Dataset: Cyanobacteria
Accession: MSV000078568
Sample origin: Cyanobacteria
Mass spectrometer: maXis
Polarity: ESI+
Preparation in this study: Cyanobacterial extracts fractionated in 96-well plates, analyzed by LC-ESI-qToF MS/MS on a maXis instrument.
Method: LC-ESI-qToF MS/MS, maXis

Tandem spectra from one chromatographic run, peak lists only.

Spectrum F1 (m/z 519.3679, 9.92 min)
220.047 | 14%,
226.947 | 13%,
249.919 | 15%,
250.114 | 13%,
386.235 | 12%,
441.322 | 12%,
442.342 | 12%,
443.343 | 14%,
488.819 | 15%,
516.342 | 12%,
517.320 | 12%,
517.378 | 24%,
517.542 | 13%,
519.365 | 100%

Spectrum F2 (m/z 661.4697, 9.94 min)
193.090 | 9%,
207.099 | 13%,
241.135 | 8%,
244.151 | 9%,
252.877 | 10%,
277.181 | 7%,
303.156 | 8%,
315.185 | 8%,
325.149 | 8%,
331.221 | 8%,
332.181 | 8%,
335.252 | 7%,
395.264 | 8%,
407.271 | 12%,
432.258 | 8%,
453.670 | 8%,
508.369 | 8%,
519.368 | 21%,
574.421 | 11%,
598.414 | 8%,
615.429 | 26%,
616.424 | 16%,
643.447 | 20%,
644.464 | 9%,
645.453 | 8%,
659.282 | 12%,
659.448 | 19%,
661.462 | 100%

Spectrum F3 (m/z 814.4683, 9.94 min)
149.084 | 10%,
226.950 | 15%,
260.193 | 11%,
284.045 | 11%,
317.245 | 11%,
337.842 | 11%,
352.809 | 12%,
381.289 | 16%,
418.210 | 11%,
472.229 | 11%,
498.945 | 11%,
504.237 | 14%,
519.367 | 15%,
520.369 | 12%,
562.333 | 12%,
573.417 | 12%,
598.377 | 18%,
657.499 | 11%,
678.458 | 13%,
681.460 | 11%,
688.353 | 11%,
692.451 | 13%,
728.394 | 17%,
729.385 | 14%,
768.425 | 37%,
771.432 | 11%,
796.447 | 13%,
814.460 | 100%

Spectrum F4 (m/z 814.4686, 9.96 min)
226.951 | 21%,
232.170 | 8%,
320.860 | 8%,
381.272 | 10%,
399.211 | 9%,
408.293 | 9%,
501.468 | 8%,
504.245 | 14%,
520.365 | 10%,
526.322 | 9%,
530.307 | 9%,
616.400 | 10%,
630.416 | 10%,
635.360 | 10%,
677.461 | 23%,
688.357 | 21%,
691.367 | 15%,
728.385 | 21%,
729.385 | 20%,
729.473 | 9%,
731.379 | 10%,
754.437 | 11%,
768.428 | 35%,
769.427 | 22%,
770.414 | 19%,
796.432 | 15%,
799.469 | 12%,
814.464 | 100%

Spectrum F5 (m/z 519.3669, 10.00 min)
166.088 | 34%,
270.317 | 70%,
284.330 | 34%,
381.299 | 24%,
418.100 | 30%,
436.165 | 33%,
453.334 | 29%,
494.867 | 31%,
516.347 | 29%,
517.379 | 100%,
517.528 | 29%,
519.370 | 27%

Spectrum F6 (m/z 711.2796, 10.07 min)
158.968 | 7%,
226.950 | 15%,
301.179 | 8%,
325.113 | 7%,
340.177 | 7%,
352.204 | 7%,
355.248 | 8%,
362.939 | 9%,
381.288 | 7%,
487.818 | 8%,
506.836 | 8%,
533.199 | 8%,
534.371 | 7%,
539.255 | 7%,
573.441 | 7%,
597.256 | 8%,
620.242 | 7%,
633.256 | 15%,
643.288 | 100%,
644.296 | 57%,
645.292 | 11%,
645.546 | 7%,
665.271 | 28%,
666.277 | 23%,
683.291 | 8%,
707.664 | 10%,
708.480 | 8%,
708.523 | 22%

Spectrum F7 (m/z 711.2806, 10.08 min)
184.888 | 4%,
226.961 | 5%,
288.927 | 4%,
291.159 | 4%,
354.123 | 4%,
363.173 | 7%,
399.200 | 5%,
418.259 | 4%,
479.304 | 4%,
543.228 | 4%,
558.009 | 4%,
621.315 | 4%,
633.257 | 7%,
643.288 | 100%,
643.767 | 4%,
644.290 | 43%,
645.291 | 10%,
646.302 | 5%,
665.264 | 20%,
666.288 | 7%,
669.331 | 4%,
683.279 | 6%,
707.495 | 7%,
708.499 | 9%,
709.312 | 7%,
709.520 | 6%

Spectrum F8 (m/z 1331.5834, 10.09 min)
226.951 | 7%,
279.076 | 8%,
376.168 | 6%,
430.915 | 5%,
442.875 | 7%,
571.403 | 6%,
602.311 | 7%,
620.230 | 7%,
621.308 | 10%,
642.158 | 7%,
642.299 | 6%,
643.289 | 100%,
643.436 | 6%,
644.293 | 42%,
645.291 | 10%,
646.279 | 5%,
665.275 | 15%,
665.377 | 6%,
666.274 | 14%,
683.276 | 15%,
687.252 | 11%,
707.509 | 11%,
711.272 | 18%,
712.271 | 14%,
713.277 | 9%,
1185.430 | 6%,
1285.597 | 7%,
1331.582 | 12%

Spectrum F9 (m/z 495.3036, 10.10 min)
95.084 | 3%,
158.965 | 4%,
188.906 | 3%,
226.952 | 17%,
242.278 | 4%,
256.313 | 3%,
270.310 | 4%,
290.957 | 4%,
293.996 | 2%,
294.931 | 2%,
304.118 | 3%,
336.790 | 2%,
354.239 | 2%,
362.938 | 3%,
363.271 | 3%,
381.291 | 3%,
386.087 | 2%,
397.012 | 2%,
400.684 | 2%,
433.024 | 2%,
453.395 | 3%,
471.780 | 2%,
492.275 | 3%,
492.422 | 3%,
492.552 | 4%,
493.325 | 2%,
493.545 | 3%,
495.299 | 100%

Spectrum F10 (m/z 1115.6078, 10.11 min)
157.102 | 7%,
226.950 | 12%,
228.967 | 7%,
277.148 | 6%,
294.942 | 6%,
301.217 | 5%,
351.073 | 5%,
474.303 | 5%,
492.864 | 6%,
495.330 | 8%,
519.351 | 6%,
542.235 | 6%,
567.622 | 5%,
621.305 | 19%,
622.306 | 6%,
643.288 | 100%,
644.291 | 67%,
644.454 | 5%,
645.005 | 5%,
645.291 | 17%,
646.258 | 5%,
679.445 | 5%,
836.490 | 5%,
910.250 | 6%,
934.853 | 6%,
953.204 | 6%,
983.212 | 5%,
1032.553 | 6%

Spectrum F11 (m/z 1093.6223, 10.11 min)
158.967 | 6%,
226.950 | 5%,
585.663 | 6%,
620.083 | 5%,
621.306 | 100%,
622.062 | 4%,
622.308 | 60%,
623.309 | 17%,
624.310 | 5%,
643.290 | 13%,
644.283 | 5%,
689.255 | 5%

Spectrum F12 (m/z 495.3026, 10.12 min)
158.963 | 9%,
206.874 | 4%,
226.951 | 17%,
270.321 | 5%,
301.137 | 3%,
329.235 | 3%,
360.323 | 4%,
362.928 | 3%,
363.195 | 4%,
386.463 | 4%,
405.740 | 4%,
460.291 | 5%,
492.555 | 5%,
493.231 | 4%,
495.299 | 100%

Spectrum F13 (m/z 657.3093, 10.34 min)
87.037 | 3%,
158.964 | 2%,
183.212 | 2%,
220.953 | 3%,
226.951 | 2%,
235.128 | 2%,
277.155 | 2%,
284.288 | 2%,
289.138 | 2%,
301.180 | 2%,
323.149 | 2%,
330.169 | 2%,
353.380 | 2%,
362.931 | 3%,
375.209 | 2%,
402.848 | 2%,
511.216 | 2%,
524.828 | 3%,
533.619 | 2%,
539.241 | 4%,
542.993 | 2%,
573.376 | 2%,
584.525 | 2%,
585.281 | 7%,
591.425 | 6%,
613.950 | 2%,
655.466 | 2%,
657.308 | 100%

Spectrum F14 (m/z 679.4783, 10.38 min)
202.993 | 6%,
207.103 | 8%,
221.119 | 5%,
249.111 | 7%,
258.077 | 5%,
276.131 | 6%,
336.271 | 9%,
346.146 | 5%,
374.945 | 6%,
381.179 | 5%,
430.927 | 5%,
443.876 | 6%,
465.210 | 5%,
506.329 | 7%,
517.393 | 6%,
519.363 | 20%,
520.361 | 12%,
533.383 | 10%,
534.393 | 7%,
553.125 | 6%,
591.869 | 5%,
609.369 | 7%,
645.487 | 5%,
646.466 | 6%,
661.442 | 5%,
675.529 | 6%,
677.452 | 15%,
679.473 | 100%

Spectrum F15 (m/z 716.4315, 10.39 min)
158.962 | 100%,
184.074 | 44%,
188.119 | 47%,
192.949 | 51%,
204.018 | 48%,
226.946 | 69%,
236.145 | 44%,
260.202 | 42%,
308.878 | 57%,
320.860 | 55%,
362.928 | 51%,
363.203 | 50%,
379.936 | 70%,
424.244 | 53%,
442.869 | 42%,
447.889 | 62%,
462.214 | 48%,
543.519 | 42%,
583.916 | 51%,
588.803 | 48%,
615.245 | 60%,
631.404 | 48%,
644.459 | 49%,
648.806 | 51%,
668.764 | 47%,
674.009 | 47%,
682.390 | 47%,
713.349 | 45%

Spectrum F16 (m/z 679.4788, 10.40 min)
139.038 | 5%,
177.094 | 5%,
200.954 | 6%,
207.100 | 12%,
209.108 | 5%,
221.111 | 5%,
226.947 | 15%,
227.954 | 5%,
263.123 | 5%,
313.271 | 17%,
315.281 | 8%,
334.216 | 6%,
351.167 | 6%,
391.208 | 5%,
404.927 | 8%,
407.283 | 10%,
430.909 | 7%,
477.359 | 5%,
489.358 | 9%,
519.366 | 36%,
520.368 | 11%,
533.381 | 9%,
541.013 | 6%,
573.357 | 8%,
645.460 | 6%,
646.475 | 8%,
677.442 | 15%,
679.473 | 100%

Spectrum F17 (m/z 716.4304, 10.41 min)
158.965 | 10%,
186.053 | 3%,
187.041 | 4%,
226.950 | 9%,
238.905 | 3%,
249.134 | 3%,
271.216 | 4%,
278.202 | 4%,
306.003 | 3%,
306.145 | 3%,
320.903 | 3%,
402.835 | 3%,
418.809 | 3%,
421.849 | 3%,
431.274 | 3%,
431.725 | 3%,
442.247 | 3%,
442.871 | 4%,
445.173 | 3%,
456.839 | 3%,
460.214 | 3%,
466.529 | 3%,
498.896 | 3%,
535.255 | 3%,
683.493 | 4%,
702.844 | 3%,
711.126 | 3%,
716.426 | 100%

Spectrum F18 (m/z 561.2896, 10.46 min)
150.974 | 10%,
226.949 | 12%,
234.070 | 11%,
275.200 | 12%,
284.975 | 11%,
433.196 | 11%,
435.256 | 14%,
437.272 | 11%,
445.235 | 12%,
447.208 | 15%,
448.217 | 19%,
462.232 | 12%,
473.238 | 20%,
474.237 | 41%,
475.248 | 11%,
476.224 | 11%,
505.265 | 11%,
507.265 | 17%,
532.248 | 11%,
533.252 | 24%,
534.260 | 29%,
535.305 | 22%,
536.271 | 12%,
536.310 | 27%,
558.606 | 11%,
559.376 | 20%,
559.613 | 11%,
561.284 | 100%

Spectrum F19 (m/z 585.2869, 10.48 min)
128.954 | 6%,
158.964 | 8%,
207.177 | 7%,
216.929 | 8%,
224.108 | 7%,
226.951 | 8%,
242.853 | 8%,
242.922 | 7%,
255.297 | 9%,
257.190 | 9%,
311.939 | 6%,
332.886 | 8%,
350.876 | 9%,
430.909 | 8%,
437.151 | 8%,
446.871 | 7%,
455.245 | 8%,
458.951 | 7%,
477.164 | 7%,
511.336 | 8%,
539.246 | 7%,
542.500 | 7%,
549.336 | 8%,
566.570 | 7%,
585.285 | 100%

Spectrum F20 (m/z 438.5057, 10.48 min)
163.141 | 88%,
263.100 | 80%,
301.169 | 71%,
301.207 | 94%,
322.875 | 78%,
371.155 | 84%,
390.216 | 84%,
390.354 | 100%,
435.319 | 78%

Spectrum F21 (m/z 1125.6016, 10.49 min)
226.952 | 5%,
562.289 | 14%,
563.302 | 100%,
564.305 | 43%,
565.307 | 14%

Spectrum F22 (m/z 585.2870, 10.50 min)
179.107 | 3%,
226.949 | 2%,
233.227 | 2%,
331.239 | 3%,
343.921 | 3%,
362.921 | 2%,
379.922 | 2%,
383.889 | 2%,
434.442 | 3%,
492.555 | 2%,
528.462 | 3%,
557.255 | 2%,
582.662 | 2%,
582.888 | 3%,
585.281 | 100%

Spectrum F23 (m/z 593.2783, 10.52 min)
226.955 | 12%,
235.127 | 7%,
236.136 | 8%,
244.839 | 7%,
301.186 | 7%,
303.235 | 10%,
388.848 | 14%,
421.230 | 7%,
449.247 | 11%,
452.209 | 7%,
456.829 | 12%,
457.850 | 7%,
459.181 | 8%,
461.008 | 7%,
478.186 | 9%,
478.813 | 7%,
503.243 | 43%,
505.244 | 8%,
510.346 | 8%,
518.394 | 7%,
521.243 | 10%,
549.286 | 12%,
565.268 | 10%,
565.724 | 7%,
590.436 | 12%,
590.491 | 8%,
591.426 | 22%,
593.278 | 100%

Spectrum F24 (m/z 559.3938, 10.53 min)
158.964 | 10%,
406.815 | 6%,
414.211 | 7%,
420.219 | 9%,
433.207 | 12%,
434.248 | 17%,
435.257 | 85%,
436.265 | 9%,
447.217 | 44%,
448.244 | 12%,
460.966 | 6%,
461.235 | 65%,
462.234 | 20%,
463.290 | 6%,
489.258 | 21%,
506.241 | 9%,
507.273 | 33%,
517.258 | 19%,
519.238 | 9%,
520.284 | 12%,
534.263 | 15%,
535.268 | 84%,
535.301 | 100%,
536.298 | 20%,
547.266 | 10%,
548.277 | 11%,
557.172 | 9%,
559.386 | 20%

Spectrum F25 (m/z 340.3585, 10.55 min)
130.120 | 5%,
140.155 | 4%,
303.301 | 3%,
338.341 | 11%,
340.357 | 100%

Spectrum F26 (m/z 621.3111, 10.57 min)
248.127 | 6%,
256.065 | 7%,
263.128 | 8%,
268.975 | 6%,
309.729 | 6%,
334.228 | 7%,
379.239 | 7%,
404.383 | 8%,
420.893 | 8%,
430.909 | 6%,
431.953 | 6%,
433.230 | 7%,
461.229 | 8%,
472.892 | 6%,
488.263 | 7%,
491.245 | 8%,
492.362 | 6%,
494.369 | 8%,
506.246 | 6%,
517.263 | 8%,
561.284 | 36%,
562.281 | 31%,
563.292 | 6%,
593.274 | 7%,
601.433 | 6%,
617.420 | 10%,
617.875 | 7%,
621.308 | 100%

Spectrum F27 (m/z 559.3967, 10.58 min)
132.092 | 13%,
140.113 | 13%,
216.930 | 19%,
230.923 | 15%,
240.903 | 14%,
247.009 | 15%,
252.905 | 13%,
303.155 | 14%,
354.899 | 17%,
406.214 | 15%,
419.217 | 13%,
421.805 | 14%,
433.205 | 20%,
433.240 | 16%,
434.248 | 22%,
435.252 | 35%,
447.220 | 42%,
461.233 | 23%,
506.229 | 26%,
517.261 | 26%,
520.246 | 24%,
520.287 | 13%,
525.831 | 15%,
534.276 | 17%,
535.300 | 100%,
556.117 | 14%,
557.380 | 13%,
559.397 | 19%

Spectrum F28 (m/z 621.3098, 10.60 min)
207.178 | 9%,
216.930 | 8%,
311.289 | 19%,
311.353 | 10%,
322.185 | 10%,
343.202 | 9%,
420.906 | 8%,
447.230 | 9%,
461.234 | 14%,
491.166 | 9%,
492.156 | 10%,
494.568 | 9%,
507.375 | 9%,
561.285 | 53%,
562.297 | 16%,
563.288 | 11%,
565.250 | 8%,
571.392 | 14%,
572.386 | 18%,
574.315 | 9%,
591.372 | 9%,
592.316 | 9%,
593.272 | 11%,
601.433 | 10%,
606.216 | 9%,
618.438 | 13%,
619.440 | 14%,
621.307 | 100%

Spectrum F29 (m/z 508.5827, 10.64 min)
135.119 | 5%,
158.958 | 5%,
184.891 | 7%,
218.071 | 6%,
220.036 | 5%,
226.949 | 5%,
254.287 | 6%,
284.326 | 6%,
306.892 | 4%,
351.196 | 6%,
410.319 | 5%,
428.225 | 5%,
437.234 | 5%,
442.311 | 6%,
442.866 | 7%,
460.363 | 5%,
469.353 | 8%,
470.363 | 5%,
490.494 | 5%,
492.547 | 5%,
506.376 | 4%,
506.565 | 7%,
508.581 | 100%

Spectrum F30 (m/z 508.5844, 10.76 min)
158.971 | 5%,
184.907 | 8%,
226.949 | 13%,
243.943 | 7%,
256.298 | 5%,
257.302 | 5%,
273.186 | 6%,
278.193 | 6%,
283.318 | 6%,
306.889 | 17%,
366.976 | 6%,
371.157 | 8%,
413.260 | 5%,
437.156 | 6%,
438.226 | 6%,
440.959 | 6%,
441.305 | 8%,
442.884 | 5%,
444.859 | 6%,
453.790 | 5%,
454.396 | 6%,
466.508 | 5%,
471.789 | 5%,
472.758 | 8%,
505.381 | 11%,
506.519 | 5%,
506.558 | 9%,
508.581 | 100%

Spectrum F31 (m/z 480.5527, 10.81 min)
195.066 | 6%,
228.239 | 8%,
242.280 | 10%,
249.153 | 4%,
256.302 | 9%,
270.325 | 5%,
323.021 | 7%,
339.374 | 5%,
343.205 | 4%,
441.310 | 12%,
442.291 | 4%,
459.310 | 4%,
477.769 | 3%,
480.550 | 100%

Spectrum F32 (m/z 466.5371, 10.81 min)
158.961 | 6%,
225.191 | 6%,
226.957 | 13%,
242.283 | 6%,
254.284 | 6%,
269.145 | 6%,
270.315 | 7%,
362.922 | 7%,
394.723 | 6%,
400.805 | 5%,
432.276 | 6%,
437.383 | 5%,
449.408 | 6%,
464.357 | 5%,
464.521 | 7%,
466.535 | 100%

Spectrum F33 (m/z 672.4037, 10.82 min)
226.952 | 19%,
298.914 | 11%,
301.162 | 8%,
311.286 | 9%,
324.845 | 10%,
347.251 | 8%,
362.922 | 16%,
369.168 | 9%,
417.182 | 10%,
417.365 | 8%,
430.910 | 15%,
437.178 | 9%,
442.201 | 8%,
455.216 | 10%,
468.781 | 9%,
472.896 | 15%,
496.189 | 8%,
498.897 | 10%,
515.192 | 9%,
529.479 | 9%,
555.267 | 9%,
558.583 | 12%,
579.386 | 8%,
604.781 | 8%,
640.443 | 10%,
650.781 | 9%,
669.419 | 8%,
672.394 | 100%

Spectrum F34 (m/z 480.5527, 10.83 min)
175.954 | 5%,
226.950 | 4%,
227.080 | 4%,
228.958 | 4%,
242.931 | 5%,
270.315 | 5%,
284.801 | 5%,
344.216 | 4%,
364.825 | 4%,
441.301 | 12%,
442.293 | 9%,
444.292 | 4%,
477.534 | 5%,
478.234 | 5%,
478.539 | 3%,
480.549 | 100%

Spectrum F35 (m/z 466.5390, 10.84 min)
158.965 | 46%,
170.151 | 63%,
184.890 | 42%,
226.949 | 100%,
240.269 | 57%,
242.284 | 40%,
252.864 | 43%,
264.917 | 42%,
329.239 | 45%,
330.993 | 43%,
362.918 | 48%,
395.154 | 54%,
399.195 | 33%,
425.342 | 49%,
437.401 | 48%,
464.472 | 45%,
464.509 | 44%

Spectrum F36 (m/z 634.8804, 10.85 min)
50.962 | 8%,
132.994 | 7%,
158.965 | 40%,
210.979 | 7%,
222.113 | 8%,
226.951 | 99%,
242.921 | 7%,
279.189 | 8%,
294.867 | 8%,
294.937 | 17%,
326.169 | 7%,
331.181 | 8%,
362.926 | 100%,
363.930 | 17%,
430.913 | 52%,
432.918 | 9%,
495.324 | 11%,
498.902 | 18%,
499.898 | 12%,
507.373 | 7%,
528.663 | 8%,
561.283 | 30%,
563.513 | 9%,
564.359 | 7%,
566.883 | 14%,
579.313 | 8%,
631.443 | 11%,
632.473 | 8%

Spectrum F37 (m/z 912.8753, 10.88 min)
75.928 | 8%,
200.954 | 8%,
226.952 | 14%,
264.923 | 7%,
277.180 | 7%,
289.150 | 8%,
294.949 | 14%,
306.895 | 9%,
308.906 | 9%,
362.928 | 8%,
371.787 | 8%,
390.786 | 7%,
430.916 | 13%,
437.200 | 8%,
439.805 | 9%,
457.093 | 7%,
494.564 | 100%,
495.569 | 58%,
519.282 | 7%,
528.676 | 8%,
558.807 | 7%,
592.275 | 8%,
640.760 | 9%,
643.872 | 8%,
800.809 | 9%,
839.600 | 10%,
847.085 | 10%,
909.961 | 9%

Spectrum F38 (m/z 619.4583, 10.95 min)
138.038 | 9%,
158.965 | 15%,
247.135 | 12%,
285.244 | 13%,
306.212 | 11%,
307.217 | 17%,
335.214 | 10%,
381.226 | 10%,
393.258 | 13%,
450.327 | 15%,
460.236 | 10%,
490.365 | 27%,
491.369 | 10%,
492.600 | 9%,
530.377 | 11%,
531.365 | 99%,
532.371 | 28%,
558.428 | 10%,
561.284 | 51%,
562.295 | 16%,
586.835 | 9%,
589.282 | 12%,
601.444 | 37%,
602.450 | 13%,
603.432 | 10%,
617.420 | 29%,
617.494 | 13%,
619.451 | 100%

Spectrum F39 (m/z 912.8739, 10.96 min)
158.964 | 10%,
226.952 | 10%,
227.953 | 5%,
239.925 | 6%,
280.128 | 6%,
286.907 | 6%,
300.858 | 6%,
306.892 | 8%,
335.221 | 6%,
336.922 | 8%,
362.926 | 7%,
368.281 | 7%,
388.857 | 6%,
439.506 | 6%,
439.731 | 7%,
494.567 | 100%,
495.571 | 38%,
496.569 | 7%,
498.901 | 9%,
498.959 | 6%,
509.141 | 6%,
532.230 | 6%,
594.247 | 6%,
643.444 | 6%,
679.810 | 6%,
714.826 | 6%,
880.811 | 8%,
909.861 | 6%

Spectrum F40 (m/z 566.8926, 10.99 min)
135.057 | 7%,
146.096 | 8%,
158.964 | 23%,
159.968 | 9%,
190.049 | 8%,
226.952 | 100%,
237.140 | 7%,
259.019 | 8%,
282.311 | 7%,
294.934 | 34%,
362.926 | 81%,
363.920 | 13%,
402.867 | 7%,
420.930 | 9%,
430.913 | 55%,
447.211 | 10%,
461.237 | 13%,
467.307 | 8%,
477.281 | 8%,
518.304 | 7%,
533.259 | 9%,
535.301 | 12%,
536.277 | 11%,
563.299 | 59%,
564.300 | 54%,
564.604 | 12%,
565.312 | 16%,
565.359 | 8%

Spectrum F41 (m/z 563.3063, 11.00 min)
158.962 | 15%,
226.951 | 19%,
268.293 | 4%,
277.184 | 4%,
323.107 | 4%,
362.926 | 17%,
420.211 | 5%,
430.910 | 19%,
433.201 | 5%,
434.243 | 8%,
435.245 | 9%,
447.222 | 10%,
447.257 | 6%,
448.220 | 7%,
461.231 | 6%,
462.236 | 4%,
507.277 | 5%,
517.262 | 4%,
534.266 | 7%,
535.303 | 9%,
536.277 | 8%,
536.316 | 4%,
537.292 | 6%,
537.325 | 5%,
560.466 | 5%,
561.273 | 6%,
561.410 | 9%,
563.301 | 100%

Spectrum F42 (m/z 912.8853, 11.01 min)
158.971 | 8%,
226.951 | 45%,
227.954 | 10%,
301.172 | 8%,
303.113 | 8%,
362.926 | 16%,
380.915 | 8%,
408.225 | 9%,
430.913 | 9%,
437.134 | 8%,
439.130 | 9%,
439.998 | 8%,
467.540 | 8%,
480.557 | 8%,
494.565 | 100%,
495.566 | 53%,
496.575 | 24%,
498.920 | 8%,
510.782 | 8%,
514.726 | 7%,
520.395 | 10%,
620.856 | 8%,
636.902 | 8%,
643.393 | 8%,
643.431 | 8%,
701.446 | 8%,
795.799 | 8%,
803.775 | 9%

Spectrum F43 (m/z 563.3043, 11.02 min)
90.974 | 6%,
158.965 | 22%,
224.866 | 5%,
226.954 | 36%,
294.937 | 8%,
352.148 | 5%,
358.157 | 6%,
362.924 | 31%,
363.934 | 9%,
419.225 | 9%,
430.912 | 11%,
433.235 | 7%,
434.238 | 9%,
435.256 | 11%,
447.222 | 13%,
449.261 | 9%,
461.231 | 9%,
473.242 | 6%,
486.896 | 6%,
489.259 | 5%,
507.276 | 7%,
510.558 | 5%,
533.258 | 6%,
534.264 | 9%,
535.299 | 12%,
536.312 | 7%,
560.554 | 7%,
563.302 | 100%

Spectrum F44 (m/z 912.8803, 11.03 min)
158.965 | 11%,
159.971 | 12%,
216.929 | 10%,
226.952 | 15%,
242.925 | 8%,
263.112 | 7%,
292.228 | 6%,
301.210 | 7%,
380.383 | 7%,
389.851 | 7%,
438.517 | 8%,
446.396 | 7%,
467.359 | 8%,
492.189 | 7%,
494.564 | 100%,
495.570 | 82%,
496.578 | 10%,
520.232 | 8%,
641.161 | 7%,
643.288 | 7%,
644.495 | 7%,
777.113 | 7%,
787.752 | 9%,
825.567 | 7%,
828.818 | 7%,
842.696 | 8%,
847.701 | 10%,
909.838 | 7%

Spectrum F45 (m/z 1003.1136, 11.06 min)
121.834 | 8%,
158.961 | 10%,
226.950 | 25%,
251.884 | 8%,
252.877 | 13%,
254.157 | 7%,
347.202 | 6%,
362.928 | 16%,
383.269 | 7%,
430.916 | 14%,
467.549 | 6%,
494.561 | 100%,
495.567 | 33%,
566.892 | 8%,
611.209 | 7%,
646.811 | 8%,
669.172 | 6%,
702.863 | 9%,
728.797 | 8%,
770.848 | 8%,
796.793 | 7%,
842.811 | 6%,
867.781 | 7%,
908.672 | 7%,
912.780 | 6%,
928.281 | 7%,
1000.606 | 7%,
1000.720 | 7%

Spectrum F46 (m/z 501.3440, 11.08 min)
90.978 | 10%,
91.052 | 7%,
158.965 | 15%,
184.890 | 20%,
226.949 | 100%,
227.953 | 6%,
228.961 | 19%,
252.874 | 9%,
271.156 | 8%,
294.934 | 10%,
299.978 | 7%,
318.863 | 7%,
320.863 | 21%,
362.930 | 28%,
388.842 | 11%,
416.961 | 8%,
430.907 | 5%,
432.923 | 7%,
434.894 | 7%,
477.760 | 8%,
496.579 | 8%,
499.327 | 6%,
499.361 | 10%

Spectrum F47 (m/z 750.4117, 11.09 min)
693.350 | 5%,
694.348 | 5%,
709.379 | 100%,
710.383 | 58%,
711.378 | 56%,
712.380 | 14%,
750.405 | 4%

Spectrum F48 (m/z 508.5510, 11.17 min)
95.084 | 5%,
127.145 | 5%,
133.084 | 6%,
213.807 | 8%,
226.953 | 5%,
230.085 | 5%,
255.230 | 6%,
255.252 | 5%,
256.261 | 17%,
259.163 | 5%,
267.772 | 5%,
284.293 | 8%,
308.789 | 5%,
320.882 | 6%,
336.800 | 6%,
338.336 | 5%,
355.371 | 6%,
413.275 | 6%,
420.843 | 5%,
442.303 | 10%,
442.841 | 5%,
468.982 | 6%,
476.169 | 5%,
487.818 | 7%,
489.815 | 7%,
505.336 | 5%,
506.417 | 7%,
508.546 | 100%

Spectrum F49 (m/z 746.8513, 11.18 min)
653.315 | 4%,
693.344 | 6%,
709.378 | 100%,
710.382 | 34%,
711.378 | 16%

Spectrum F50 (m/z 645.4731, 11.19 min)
139.035 | 11%,
200.139 | 11%,
211.058 | 14%,
222.120 | 12%,
224.131 | 19%,
225.071 | 20%,
235.130 | 16%,
236.135 | 13%,
335.221 | 14%,
391.255 | 11%,
394.268 | 11%,
407.281 | 10%,
430.914 | 12%,
477.362 | 11%,
478.356 | 22%,
479.359 | 11%,
507.363 | 29%,
507.423 | 10%,
508.372 | 12%,
510.357 | 16%,
511.348 | 17%,
527.405 | 10%,
627.458 | 55%,
628.461 | 13%,
629.482 | 10%,
643.281 | 11%,
643.453 | 12%,
645.472 | 100%

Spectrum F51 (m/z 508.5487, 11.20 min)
117.070 | 5%,
144.139 | 5%,
226.954 | 10%,
230.082 | 6%,
243.294 | 4%,
256.262 | 19%,
270.310 | 6%,
284.298 | 8%,
308.895 | 4%,
340.349 | 5%,
362.930 | 4%,
371.166 | 5%,
441.305 | 5%,
464.806 | 5%,
464.978 | 5%,
472.013 | 5%,
489.318 | 5%,
501.571 | 5%,
505.363 | 4%,
505.448 | 8%,
506.430 | 6%,
506.544 | 4%,
506.573 | 12%,
508.545 | 100%
